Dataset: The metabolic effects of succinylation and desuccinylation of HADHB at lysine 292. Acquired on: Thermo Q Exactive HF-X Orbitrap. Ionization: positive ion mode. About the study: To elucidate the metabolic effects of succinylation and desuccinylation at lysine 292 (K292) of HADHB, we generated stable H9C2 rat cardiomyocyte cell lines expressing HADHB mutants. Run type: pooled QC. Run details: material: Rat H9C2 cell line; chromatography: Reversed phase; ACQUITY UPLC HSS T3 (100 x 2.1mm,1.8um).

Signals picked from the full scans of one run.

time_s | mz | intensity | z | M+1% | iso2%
380 | 503.299 | 1.5e6 | - | - | -
380 | 371.327 | 1.4e6 | - | - | -
380 | 108.045 | 1.4e6 | - | - | -
380 | 372.293 | 1.2e6 | - | - | -
380 | 155.107 | 1.1e6 | - | - | -
381 | 448.232 | 9.0e6 | 1 | 27 | -
381 | 195.138 | 3.2e6 | - | - | -
381 | 371.220 | 2.6e6 | - | - | -
381 | 219.138 | 2.6e6 | - | - | -
381 | 387.192 | 2.3e6 | - | - | -
381 | 79.990 | 1.8e6 | - | - | -
381 | 315.142 | 1.8e6 | - | - | -
381 | 833.585 | 1.1e6 | - | - | -
381 | 387.290 | 1.1e6 | - | - | -
382 | 766.580 | 6.1e6 | - | - | -
382 | 748.517 | 5.2e6 | - | - | -
382 | 426.261 | 3.8e6 | - | - | -
382 | 777.566 | 3.8e6 | - | - | -
382 | 251.147 | 2.6e6 | - | - | -
382 | 252.269 | 1.5e6 | - | - | -
382 | 576.289 | 1.3e6 | - | - | -
382 | 264.269 | 1.1e6 | - | - | -
382 | 340.357 | 1.1e6 | - | - | -
382 | 331.093 | 1.0e7 | - | - | -
382 | 105.070 | 7.3e6 | - | - | -
382 | 338.196 | 5.8e6 | 1 | 27 | -
382 | 721.559 | 3.9e6 | - | - | -
382 | 420.341 | 2.6e6 | - | - | -
382 | 707.596 | 2.0e6 | - | - | -
382 | 77.542 | 1.5e6 | - | - | -
382 | 313.274 | 1.2e6 | - | - | -
383 | 234.120 | 7.5e6 | - | - | -
383 | 115.054 | 5.8e6 | - | - | -
383 | 714.493 | 4.6e6 | - | - | -
383 | 490.290 | 2.6e6 | - | - | -
383 | 522.357 | 2.5e6 | - | - | -
383 | 798.594 | 2.4e6 | - | - | -
383 | 106.065 | 2.2e6 | - | - | -
383 | 745.561 | 2.1e6 | - | - | -
383 | 313.321 | 1.9e6 | - | - | -
383 | 328.320 | 1.9e6 | - | - | -
383 | 413.195 | 1.8e6 | - | - | -
383 | 108.057 | 1.7e6 | - | - | -
383 | 103.055 | 1.7e6 | - | - | -
383 | 774.526 | 1.5e6 | - | - | -
383 | 146.096 | 1.5e6 | - | - | -
383 | 270.279 | 1.5e6 | - | - | -
383 | 85.029 | 1.3e6 | - | - | -
383 | 320.259 | 1.1e6 | - | - | -
384 | 299.149 | 8.0e6 | - | - | -
384 | 118.065 | 8.0e6 | - | - | -
384 | 480.307 | 6.0e6 | 1 | 26 | -
384 | 397.200 | 5.9e6 | - | - | -
384 | 103.800 | 4.9e6 | - | - | -
384 | 117.070 | 4.9e6 | - | - | -
384 | 318.192 | 4.1e6 | - | - | -
384 | 272.295 | 3.8e6 | - | - | -
384 | 103.805 | 3.8e6 | - | - | -
384 | 132.081 | 3.5e6 | - | - | -
384 | 295.118 | 3.2e6 | - | - | -
384 | 723.509 | 1.6e6 | - | - | -
384 | 117.074 | 1.5e6 | - | - | -
384 | 104.052 | 1.2e6 | - | - | -
384 | 140.068 | 1.2e6 | - | - | -
385 | 256.227 | 8.4e6 | - | - | -
385 | 214.253 | 4.4e6 | - | - | -
385 | 359.259 | 4.0e6 | - | - | -
385 | 311.258 | 3.1e6 | - | - | -
385 | 742.532 | 2.3e6 | - | - | -
385 | 144.081 | 2.0e6 | - | - | -
385 | 374.364 | 1.6e6 | - | - | -
385 | 814.628 | 1.6e6 | - | - | -
385 | 256.300 | 1.5e6 | - | - | -
385 | 81.396 | 1.4e6 | - | - | -
385 | 755.538 | 1.3e6 | - | - | -
385 | 252.123 | 1.2e6 | - | - | -
385 | 405.368 | 1.0e6 | - | - | -
385 | 647.316 | 4.0e6 | - | - | -
385 | 267.159 | 2.0e6 | - | - | -
385 | 129.055 | 1.9e6 | - | - | -
385 | 914.475 | 1.6e6 | - | - | -
385 | 469.347 | 1.5e6 | - | - | -
385 | 221.190 | 1.3e6 | - | - | -
385 | 93.070 | 8.6e5 | - | - | -
386 | 186.185 | 6.7e6 | - | - | -
386 | 793.591 | 2.4e6 | - | - | -
387 | 268.227 | 5.1e6 | - | - | -
387 | 125.096 | 4.7e6 | - | - | -
387 | 288.253 | 3.1e6 | - | - | -
387 | 208.206 | 2.5e6 | - | - | -
387 | 476.276 | 2.1e6 | - | - | -
387 | 550.271 | 2.0e6 | - | - | -
387 | 95.061 | 1.8e6 | - | - | -
387 | 120.102 | 1.6e6 | - | - | -
387 | 508.379 | 1.5e6 | - | - | -
387 | 146.019 | 1.5e6 | - | - | -
387 | 838.633 | 1.5e6 | - | - | -
388 | 285.204 | 6.7e6 | - | - | -
388 | 326.378 | 5.4e6 | - | - | -
388 | 525.375 | 5.2e6 | - | - | -
